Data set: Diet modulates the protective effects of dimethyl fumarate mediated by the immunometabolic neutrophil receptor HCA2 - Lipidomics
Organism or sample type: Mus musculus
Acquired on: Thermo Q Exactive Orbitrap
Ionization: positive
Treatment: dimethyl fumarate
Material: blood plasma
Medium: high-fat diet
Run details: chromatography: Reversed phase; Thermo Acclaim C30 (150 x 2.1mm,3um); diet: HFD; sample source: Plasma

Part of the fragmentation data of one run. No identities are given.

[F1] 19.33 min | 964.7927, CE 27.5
91.9499 1.00; 149.1783 0.24; 601.5163 0.38; 943.8207 0.28
959.8625 0.27

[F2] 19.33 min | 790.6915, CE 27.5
91.9505 1.00; 179.8033 0.19; 184.0742 0.38; 270.9475 0.23
344.1649 0.27; 456.1770 0.23; 653.0663 0.26; 679.5833 0.25

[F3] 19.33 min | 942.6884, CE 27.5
67.0544 0.82; 79.0544 0.40; 81.0702 0.92; 91.0544 0.54
91.9493 1.00; 91.9546 0.51; 93.0702 0.56; 95.0859 0.99
105.0706 0.58; 109.1019 0.36; 119.0861 0.50; 131.0862 0.46
133.1020 0.35; 143.0860 0.53; 171.1175 0.40; 414.0788 0.35
874.6965 0.36; 925.1424 0.37

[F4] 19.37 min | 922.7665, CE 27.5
67.0545 0.18; 81.0702 0.41; 83.0858 0.17; 91.9483 0.36
91.9543 0.35; 95.0858 0.22; 105.0705 0.31; 111.9659 0.18
134.1621 0.20; 184.1225 0.19; 203.1807 0.24; 247.8376 0.19
463.2408 0.27; 640.5002 0.30; 732.6085 0.22; 922.7568 1.00

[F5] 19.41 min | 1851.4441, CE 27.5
248.6041 0.09; 497.9215 0.11; 532.9182 0.10; 619.4727 0.23
620.4745 0.15; 645.4890 0.37; 646.4932 0.16; 669.5037 0.16
670.5056 0.12; 742.9573 0.12; 748.7540 0.10; 923.7166 0.50
924.7136 0.73; 925.7146 0.15; 949.7258 0.51; 950.7338 1.00
951.7294 0.19; 1101.1630 0.13

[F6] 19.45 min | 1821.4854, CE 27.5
132.2885 0.20; 161.1331 0.40; 168.9889 0.26; 172.6305 0.26
185.3214 0.29; 203.1801 0.83; 225.4905 0.34; 243.2118 0.34
337.2763 0.98; 379.7230 0.41; 507.0475 0.37; 597.4929 1.00
599.5083 0.91; 623.5052 0.61; 805.8907 0.42; 1154.1625 0.46
1685.0410 0.48

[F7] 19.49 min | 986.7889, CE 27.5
71.0923 0.24; 91.9481 0.56; 91.9544 1.00; 258.0010 0.32
258.0368 0.32; 435.4788 0.34; 713.8845 0.33

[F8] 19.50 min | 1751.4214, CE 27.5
125.8370 0.09; 145.1581 0.08; 244.4451 0.13; 646.4943 0.20
873.6976 0.77; 874.7069 0.32; 899.7075 1.00; 900.7201 0.59
1059.2023 0.20; 1263.7147 0.21; 1692.5504 0.19

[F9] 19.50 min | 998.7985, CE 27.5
77.9119 0.30; 91.9473 0.61; 91.9535 1.00; 307.8822 0.33
378.1874 0.30; 446.9753 0.31; 521.1517 0.38; 546.8624 0.40
592.2382 0.44; 632.6600 0.38

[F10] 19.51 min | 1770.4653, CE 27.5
186.0183 0.29; 192.0295 0.26; 205.3991 0.31; 218.9426 0.28
229.8336 0.29; 299.0775 0.36; 299.6415 0.38; 311.2581 0.43
337.2772 0.36; 573.4876 1.00; 738.6731 0.42; 1266.6489 0.47
1492.9384 0.55

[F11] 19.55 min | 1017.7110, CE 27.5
71.9454 0.05; 91.9477 0.20; 91.9540 0.40; 95.0861 0.07
150.8684 0.06; 337.2765 0.09; 645.4872 0.27; 674.5726 0.07
747.3959 0.07; 753.9086 0.07; 949.7302 1.00

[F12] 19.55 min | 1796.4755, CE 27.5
129.2301 0.33; 133.1014 0.36; 151.2133 0.35; 162.6860 0.44
229.5297 0.51; 263.2356 0.59; 293.7094 0.47; 351.3510 0.69
623.5103 1.00; 723.4958 0.62

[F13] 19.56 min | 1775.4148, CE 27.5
136.7100 0.13; 140.5917 0.16; 168.3725 0.19; 202.8312 0.19
241.0446 0.20; 319.0066 0.23; 465.6878 0.26; 573.4964 0.32
591.4620 0.24; 645.4912 0.52; 847.6864 0.58; 899.7185 0.45
949.7282 1.00; 950.7388 0.58

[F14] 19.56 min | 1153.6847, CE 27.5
90.9769 1.00; 91.9513 0.92; 158.9640 0.98; 169.8006 0.14
226.9521 0.32; 258.2090 0.14; 275.9669 0.14; 296.3280 0.14
426.7891 0.15; 755.7131 0.17; 842.9802 0.17; 912.4199 0.16
953.2932 0.16

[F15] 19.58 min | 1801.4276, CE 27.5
128.7676 0.06; 159.0859 0.07; 169.7499 0.07; 226.4852 0.09
305.5230 0.09; 346.7572 0.09; 595.4688 0.12; 623.5126 0.15
645.4901 0.42; 646.4931 0.23; 873.6978 0.45; 874.6974 0.21
899.7086 0.19; 923.7273 0.20; 949.7291 1.00; 950.7311 0.52

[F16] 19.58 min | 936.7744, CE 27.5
91.9489 1.00; 91.9552 0.68; 153.1333 0.33; 153.1474 0.32
226.2890 0.30; 281.0012 0.30; 314.9006 0.41; 607.1965 0.39

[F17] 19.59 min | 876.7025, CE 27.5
81.0699 0.12; 91.9510 1.00; 182.0795 0.10; 312.9593 0.12
319.7159 0.11; 790.6996 0.11; 806.1140 0.12; 876.6999 0.46

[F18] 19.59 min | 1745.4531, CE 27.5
147.1177 0.69; 158.5942 0.35; 160.6445 0.41; 623.5134 1.00
702.1844 0.76; 745.4589 0.63; 1273.3978 0.68

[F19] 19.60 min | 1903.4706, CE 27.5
138.0029 0.19; 147.4526 0.16; 251.5519 0.25; 337.2721 0.30
496.6348 0.36; 553.9199 0.29; 772.9572 0.32; 949.7427 0.81
950.7238 0.47; 975.7466 1.00; 1104.8688 0.35; 1537.3236 0.36

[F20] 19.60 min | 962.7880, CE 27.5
91.9530 1.00; 169.9682 0.28; 277.1157 0.24; 511.6031 0.28
516.6917 0.26; 915.0599 0.28

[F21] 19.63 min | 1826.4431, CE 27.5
125.8008 0.18; 180.0153 0.22; 203.1808 0.28; 263.2369 0.29
269.2266 0.30; 318.8169 0.23; 337.2751 0.71; 338.2766 0.46
599.5071 1.00; 600.5131 0.90; 601.5150 0.47; 624.5089 0.39
645.4895 0.47; 685.7638 0.29; 899.7239 0.62; 925.7255 0.38
949.7230 0.52; 975.7548 0.57

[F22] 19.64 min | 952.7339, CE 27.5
81.0699 0.32; 84.9416 0.32; 91.0294 0.35; 91.9481 0.59
91.9540 0.99; 409.4023 0.41; 469.9018 0.39; 835.2075 0.53
952.7390 1.00

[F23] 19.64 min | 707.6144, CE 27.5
68.0626 0.40; 91.9481 1.00; 91.9535 0.95; 144.1282 0.43
209.1059 0.45; 263.2908 0.60; 673.3984 0.61

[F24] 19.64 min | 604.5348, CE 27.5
62.9279 0.28; 69.0702 0.35; 81.0702 0.61; 83.0862 0.61
91.9522 1.00; 95.0860 0.86; 97.1015 0.65; 109.1017 0.51
110.1043 0.32; 122.1059 0.44; 303.0808 0.33; 345.1219 0.34
468.1573 0.44; 604.5276 0.66

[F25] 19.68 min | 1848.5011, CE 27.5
131.7065 0.33; 147.1164 0.38; 184.1623 0.36; 337.2759 1.00
387.3038 0.53; 450.4813 0.48; 454.5655 0.49; 503.5800 0.47
623.5138 0.64

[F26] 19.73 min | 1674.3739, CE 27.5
169.2966 0.19; 244.2731 0.23; 449.9274 0.26; 499.3716 0.24
519.4440 0.23; 539.3723 0.28; 547.4753 0.56; 548.4757 0.32
549.4790 0.30; 573.4915 0.31; 574.4993 0.53; 575.5002 0.39
600.5139 0.40; 601.5197 0.44; 899.7173 1.00; 1217.7378 0.34
1456.0833 0.32; 1587.6490 0.33

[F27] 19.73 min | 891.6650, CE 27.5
73.9108 0.13; 83.0856 0.14; 91.9488 0.48; 91.9550 0.31
230.8254 0.15; 316.6591 0.16; 379.2071 0.15; 751.6947 0.17
823.6793 1.00

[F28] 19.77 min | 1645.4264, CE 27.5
121.1005 0.15; 194.2783 0.16; 202.1598 0.17; 226.8462 0.16
245.2288 0.18; 263.2396 0.20; 350.0711 0.18; 495.4439 0.24
519.4434 0.39; 521.4565 0.39; 547.4740 1.00; 560.7059 0.21
573.4919 0.63; 575.5048 0.29; 599.5078 0.88; 601.5186 0.43
647.7560 0.22; 1412.6405 0.23

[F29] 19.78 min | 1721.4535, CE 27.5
121.1017 0.32; 123.1167 0.41; 143.5397 0.34; 159.6089 0.31
203.1796 0.57; 219.0171 0.37; 302.3392 0.45; 337.2800 0.50
339.2902 0.54; 547.4796 0.66; 573.4955 0.72; 596.3815 0.46
599.5019 1.00; 601.5214 0.66; 683.2527 0.53

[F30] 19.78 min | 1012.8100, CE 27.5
91.9517 1.00; 109.1365 0.17; 149.9464 0.18; 179.0260 0.18
229.8735 0.19; 344.8614 0.18; 473.7378 0.20; 942.5738 0.21
955.9319 0.24

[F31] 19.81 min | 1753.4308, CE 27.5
547.4755 0.05; 595.4686 0.06; 599.5083 0.09; 621.4892 0.14
622.4876 0.05; 643.4788 0.04; 645.4878 0.12; 671.5006 0.04
849.6989 0.40; 850.7075 0.17; 875.7144 0.19; 876.7221 0.07
899.7166 0.30; 900.7145 0.20; 925.7288 1.00; 926.7315 0.54
951.7432 0.13; 952.7438 0.09

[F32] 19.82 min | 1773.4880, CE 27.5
123.1167 0.11; 133.1016 0.14; 135.1167 0.18; 163.1486 0.13
203.1800 0.21; 245.2270 0.13; 263.2368 0.16; 337.2743 0.27
339.2892 0.16; 547.4722 0.15; 573.4888 0.99; 574.4875 0.42
599.5056 1.00; 599.5941 0.11; 600.5085 0.36; 623.5046 0.12
625.5253 0.19; 773.5631 0.10

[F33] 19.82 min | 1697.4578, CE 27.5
121.1017 0.11; 123.1172 0.15; 135.1168 0.09; 149.1330 0.07
151.1491 0.07; 237.2232 0.08; 263.2388 0.24; 279.5865 0.07
337.2760 0.08; 348.9771 0.07; 366.1553 0.07; 547.4741 0.86
548.4803 0.25; 573.4884 0.64; 574.4929 0.31; 599.5051 1.00
600.5093 0.36; 1444.7242 0.10

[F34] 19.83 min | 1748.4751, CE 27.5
121.1012 0.23; 135.1168 0.25; 203.1785 0.17; 300.7526 0.19
303.4656 0.16; 337.2733 0.20; 437.4009 0.20; 479.7539 0.23
547.4733 0.69; 548.4764 0.45; 573.4916 0.65; 574.4929 0.22
599.5014 1.00; 600.5106 0.36; 623.5079 0.39; 650.7407 0.20
1616.3510 0.26; 1692.9309 0.28

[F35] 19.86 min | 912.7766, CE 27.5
66.5196 0.18; 72.5125 0.18; 91.9508 1.00; 103.1071 0.24
434.3404 0.23

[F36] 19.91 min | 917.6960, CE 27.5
76.8718 0.09; 81.0701 0.13; 85.0653 0.12; 91.9514 1.00
110.0868 0.10; 124.8988 0.09; 146.0248 0.11; 221.7446 0.09
484.9572 0.10; 849.6928 0.27

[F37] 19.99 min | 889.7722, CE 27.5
78.0527 0.31; 91.9489 1.00; 91.9550 0.70; 93.0706 0.37
364.9162 0.40; 414.8211 0.40; 578.5248 0.92; 856.4335 0.43

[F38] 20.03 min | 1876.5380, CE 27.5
131.0859 0.18; 133.1016 0.22; 135.1171 0.16; 145.1013 0.10
147.1171 0.15; 161.1327 0.10; 171.1176 0.13; 203.1800 0.46
269.2272 0.26; 287.2383 0.15; 337.2769 0.14; 339.2903 0.91
340.2950 0.10; 361.2770 0.10; 599.5090 0.13; 601.5272 0.09
625.5217 1.00; 626.5236 0.18

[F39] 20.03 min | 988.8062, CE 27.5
69.9249 0.23; 71.9413 0.19; 80.9675 0.20; 91.9524 1.00
110.8542 0.23; 135.0707 0.21; 312.2064 0.22; 327.0848 0.25
531.4741 0.25; 554.8443 0.26; 604.2638 0.24; 604.8861 0.26
639.2274 0.27; 663.8321 0.27; 733.6686 0.26

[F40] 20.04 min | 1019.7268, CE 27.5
91.9512 0.32; 94.9513 0.03; 119.0863 0.04; 130.0916 0.03
147.1182 0.03; 164.1723 0.04; 255.7634 0.04; 327.2292 0.04
339.2918 0.07; 579.8997 0.03; 625.5173 0.08; 647.5021 0.31
669.4875 0.07; 951.7447 1.00

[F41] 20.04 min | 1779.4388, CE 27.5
134.0754 0.08; 173.3803 0.07; 217.5795 0.09; 599.5024 0.13
600.5128 0.17; 601.5187 0.13; 621.4899 0.21; 647.5101 0.16
669.4888 0.19; 719.3283 0.12; 875.7173 0.51; 876.7119 0.24
915.6405 0.12; 925.7287 1.00; 926.7421 0.50; 951.7432 0.30
952.7548 0.33; 967.8735 0.14

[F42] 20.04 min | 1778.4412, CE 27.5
135.1171 0.11; 156.9682 0.10; 211.4319 0.10; 216.0744 0.10
336.4251 0.14; 340.2948 0.12; 373.7051 0.12; 376.3445 0.12
575.5056 0.14; 599.5049 0.43; 600.5153 0.24; 601.5192 0.19
621.4951 0.19; 767.7624 0.13; 875.7237 0.46; 925.7256 1.00
951.7493 0.38; 1772.9625 0.18

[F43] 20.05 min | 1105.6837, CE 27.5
90.9770 1.00; 91.9481 0.38; 91.9544 0.29; 94.0433 0.11
158.9646 0.93; 226.9522 0.33; 377.8316 0.14; 396.0195 0.15
901.7333 0.15

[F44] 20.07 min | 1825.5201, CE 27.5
131.0858 0.22; 133.1017 0.30; 135.1173 0.17; 147.1174 0.15
149.1332 0.20; 203.1801 0.50; 269.2283 0.23; 287.2391 0.19
337.2772 0.17; 339.2904 1.00; 575.5016 0.50; 576.5092 0.16
597.4934 0.17; 599.5054 0.74; 600.5119 0.23; 601.5222 0.35
625.5220 0.85; 626.5234 0.20

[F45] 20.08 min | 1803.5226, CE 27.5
135.1173 0.35; 161.1345 0.35; 230.5155 0.43; 238.2576 0.42
251.9314 0.47; 318.5157 0.43; 387.9915 0.51; 461.5926 0.48
462.1665 0.60; 598.3489 0.53; 599.5084 0.86; 600.5120 0.53
606.4219 0.46; 625.5243 1.00; 626.5297 0.83; 696.1255 0.52
741.0132 0.55; 951.7541 0.82

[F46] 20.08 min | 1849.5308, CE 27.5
262.5584 0.70; 371.4969 0.64; 642.4269 0.88; 965.3350 0.89
1399.2007 0.84; 1821.2411 1.00

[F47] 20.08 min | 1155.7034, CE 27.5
90.9769 1.00; 91.9537 0.35; 158.9644 0.76; 226.9523 0.27
479.1873 0.11; 951.7173 0.20; 1065.6426 0.12

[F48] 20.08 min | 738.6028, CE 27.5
59.9586 0.17; 62.9010 0.17; 91.9512 1.00; 249.0120 0.20
278.7617 0.22; 289.9276 0.23; 342.8678 0.23; 577.8584 0.25

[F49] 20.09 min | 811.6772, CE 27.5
63.0247 0.08; 82.0499 0.10; 91.9475 0.18; 91.9538 0.34
184.0742 1.00; 302.9108 0.10; 495.2363 0.10; 811.6744 0.35

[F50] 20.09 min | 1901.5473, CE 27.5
137.8924 0.61; 255.9998 0.72; 954.1377 0.96; 1375.7225 1.00

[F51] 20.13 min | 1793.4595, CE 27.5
190.3357 0.32; 215.0343 0.33; 461.5209 0.36; 524.3507 0.39
755.9150 0.39; 893.6484 0.40; 951.7486 1.00; 1096.0466 0.41
1643.8787 0.48

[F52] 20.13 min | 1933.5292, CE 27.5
147.9480 0.22; 166.4608 0.29; 246.9267 0.27; 342.5459 0.35
838.3470 0.49; 853.8798 0.45; 951.7444 0.80; 977.7679 0.58
1003.7808 1.00

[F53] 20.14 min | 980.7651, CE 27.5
83.9187 0.09; 91.9485 0.33; 91.9549 0.24; 108.0698 0.10
184.0739 0.12; 685.7861 0.13; 691.8625 0.12; 980.7708 1.00

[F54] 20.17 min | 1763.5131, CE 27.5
182.1729 0.61; 190.3368 0.57; 218.5658 0.83; 575.5049 1.00

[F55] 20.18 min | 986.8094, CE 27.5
72.9451 0.17; 80.9481 0.69; 91.9528 0.94; 132.8558 0.20
337.2739 0.20; 464.1331 0.20; 492.9434 0.22; 806.1111 0.25
901.7203 0.61; 928.7463 1.00

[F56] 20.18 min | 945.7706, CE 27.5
67.0545 0.97; 69.0749 0.48; 81.0701 0.71; 91.9513 1.00
95.0857 0.53; 107.0856 0.58; 109.1018 0.60; 131.0859 0.60
625.5200 0.56

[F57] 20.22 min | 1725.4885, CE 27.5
119.0854 0.15; 121.1010 0.20; 203.1799 0.32; 265.2539 0.18
269.2270 0.22; 287.2392 0.16; 337.2748 0.38; 339.2900 0.33
521.4587 0.60; 522.4620 0.18; 547.4782 0.20; 575.5058 0.49
576.5093 0.16; 601.5208 1.00; 602.5253 0.55; 603.5388 0.22
623.5095 0.26; 625.5261 0.17

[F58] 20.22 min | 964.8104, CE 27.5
84.8847 0.19; 91.9505 1.00; 92.8948 0.20; 163.0466 0.23
209.7555 0.19; 242.1964 0.20; 286.7959 0.21; 503.5479 0.21
821.4764 0.29

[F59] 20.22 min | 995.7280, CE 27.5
81.0705 0.03; 91.9499 0.22; 91.9561 0.03; 103.0765 0.03
103.0824 0.05; 327.2285 0.03; 601.5156 0.07; 623.5037 0.16
625.5099 0.03; 645.4870 0.13; 647.4974 0.10; 855.8624 0.03
927.7444 1.00; 945.4397 0.03

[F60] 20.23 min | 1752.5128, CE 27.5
121.1010 0.17; 133.1010 0.16; 135.1170 0.13; 203.1804 0.26
265.2542 0.11; 269.2268 0.12; 287.2372 0.21; 337.2743 0.25
339.2912 0.24; 547.4738 0.28; 549.4905 0.19; 573.4927 0.23
575.5061 0.68; 576.5078 0.24; 601.5211 1.00; 602.5265 0.35
623.5067 0.20; 625.5269 0.16

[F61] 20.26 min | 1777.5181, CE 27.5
123.1166 0.13; 133.1009 0.12; 135.1173 0.16; 171.1170 0.09
203.1801 0.25; 263.2379 0.11; 265.2537 0.11; 269.2270 0.17
287.2374 0.14; 337.2745 0.21; 339.2914 0.21; 573.4902 0.36
575.5050 0.76; 576.5090 0.30; 599.5051 0.13; 601.5204 1.00
623.5065 0.24; 625.5217 0.18

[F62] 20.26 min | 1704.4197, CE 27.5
547.4767 0.13; 548.4802 0.16; 549.4911 0.24; 550.4937 0.21
573.4898 0.33; 574.4932 0.44; 575.5043 0.52; 576.5082 0.39
577.5150 0.15; 597.4913 0.11; 601.5207 0.41; 602.5236 0.48
603.5327 0.21; 623.5086 0.12; 645.4854 0.20; 825.7014 0.18
901.7280 1.00; 927.7433 0.66

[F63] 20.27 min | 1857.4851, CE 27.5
313.8903 0.09; 322.0367 0.10; 339.2886 0.11; 484.4305 0.09
579.5959 0.11; 601.5220 0.10; 647.5078 0.13; 673.5184 0.19
901.7384 0.41; 902.7368 0.12; 927.7504 0.19; 951.7441 0.28
952.7601 0.14; 977.7597 1.00; 978.7666 0.44; 1052.2684 0.16
1223.3011 0.14; 1680.8583 0.11

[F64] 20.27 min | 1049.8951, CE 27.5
86.0967 0.06; 91.9488 0.05; 91.9550 0.03; 107.0265 0.01
125.0005 0.04; 166.8901 0.01; 184.0739 1.00; 197.0612 0.01
264.2674 0.02; 406.2980 0.02

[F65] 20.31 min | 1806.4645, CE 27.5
203.1801 0.15; 263.2379 0.14; 337.2743 0.18; 339.2904 0.20
575.5092 0.22; 576.5144 0.13; 599.5050 0.23; 601.5212 1.00
602.5238 0.83; 603.5275 0.38; 621.4841 0.13; 623.5098 0.19
625.5192 0.14; 626.5223 0.15; 627.5350 0.14; 901.7310 0.70
927.7431 0.77; 977.7592 0.33

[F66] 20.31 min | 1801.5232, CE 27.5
131.0856 0.21; 203.1798 0.24; 269.2258 0.33; 339.2955 0.23
396.5436 0.24; 479.6632 0.23; 575.5063 1.00; 599.5104 0.31
601.5209 0.69; 623.5051 0.49; 625.5181 0.36; 851.7073 0.36
877.7314 0.59; 903.7461 0.59; 904.7422 0.32; 1246.6733 0.31
1365.1240 0.29; 1456.6306 0.34

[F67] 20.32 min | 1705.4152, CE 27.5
549.4885 0.17; 550.4940 0.25; 573.4955 0.25; 574.4910 0.33
575.5004 0.67; 576.5102 0.59; 577.5117 0.38; 600.5102 0.20
601.5187 0.68; 602.5248 0.63; 603.5261 0.52; 825.6982 0.32
851.7131 0.20; 877.7389 0.26; 901.7226 1.00; 902.7352 0.60
927.7462 0.25; 928.7530 0.23

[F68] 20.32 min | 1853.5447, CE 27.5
131.0858 0.17; 203.1801 0.32; 258.5745 0.15; 265.2498 0.17
269.2275 0.20; 276.1496 0.15; 337.2737 0.19; 339.2915 0.50
387.2907 0.19; 601.5205 1.00; 602.5212 0.28; 623.5092 0.21
625.5240 0.23; 651.5393 0.31; 731.0920 0.20; 903.7475 0.25
904.7520 0.65; 1146.1626 0.23

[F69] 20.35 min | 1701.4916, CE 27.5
121.1016 0.10; 123.1172 0.11; 135.1172 0.08; 137.1330 0.07
245.2271 0.08; 263.2373 0.16; 523.4778 0.08; 547.4737 0.20
549.4893 0.36; 550.4913 0.09; 573.4894 0.27; 574.4886 0.07
575.5054 1.00; 576.5091 0.36; 599.5058 0.48; 600.5082 0.21
601.5215 0.55; 602.5264 0.20

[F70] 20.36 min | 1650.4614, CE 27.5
121.1018 0.23; 137.9203 0.21; 153.9599 0.19; 225.2137 0.23
234.9545 0.23; 402.2307 0.34; 521.4534 0.34; 523.4817 0.38
549.4910 0.51; 563.1688 0.33; 575.5120 1.00; 576.5098 0.50
599.5074 0.65; 924.6658 0.30; 989.2349 0.33; 1224.3745 0.34

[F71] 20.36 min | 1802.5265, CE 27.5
142.0338 0.14; 159.7195 0.14; 166.1521 0.15; 209.1339 0.19
221.3195 0.17; 250.9385 0.18; 250.9875 0.18; 462.2697 0.22
575.5069 0.82; 599.5073 0.35; 601.5211 0.54; 618.4139 0.23
625.5186 0.28; 662.1391 0.24; 826.5895 0.26; 877.7249 0.41
878.7318 1.00

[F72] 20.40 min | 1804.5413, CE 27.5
133.1016 0.12; 135.1172 0.14; 147.1168 0.08; 203.1801 0.12
263.2374 0.18; 265.2527 0.09; 337.2745 0.14; 339.2896 0.18
575.5052 0.91; 576.5085 0.32; 599.5042 0.40; 600.5091 0.15
601.5206 1.00; 602.5239 0.32; 625.5221 0.13; 627.5364 0.09
649.5205 0.23; 651.5399 0.08

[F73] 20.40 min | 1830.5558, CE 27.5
133.1016 0.11; 135.1172 0.12; 147.1167 0.08; 203.1803 0.13
263.2374 0.12; 265.2541 0.14; 337.2749 0.12; 339.2904 0.21
575.5045 0.15; 599.5055 0.40; 600.5093 0.12; 601.5220 1.00
602.5260 0.34; 625.5234 0.08; 627.5353 0.15; 649.5248 0.13
651.5407 0.12; 653.5544 0.08

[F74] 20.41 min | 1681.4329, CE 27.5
145.5972 0.07; 270.4589 0.09; 341.0697 0.11; 374.5723 0.13
379.1338 0.13; 597.4886 0.26; 621.4913 0.20; 721.8273 0.13
797.6852 0.13; 816.3961 0.14; 825.7017 0.77; 826.7025 0.51
851.7113 0.26; 877.7244 1.00; 878.7319 0.86; 1074.1376 0.14
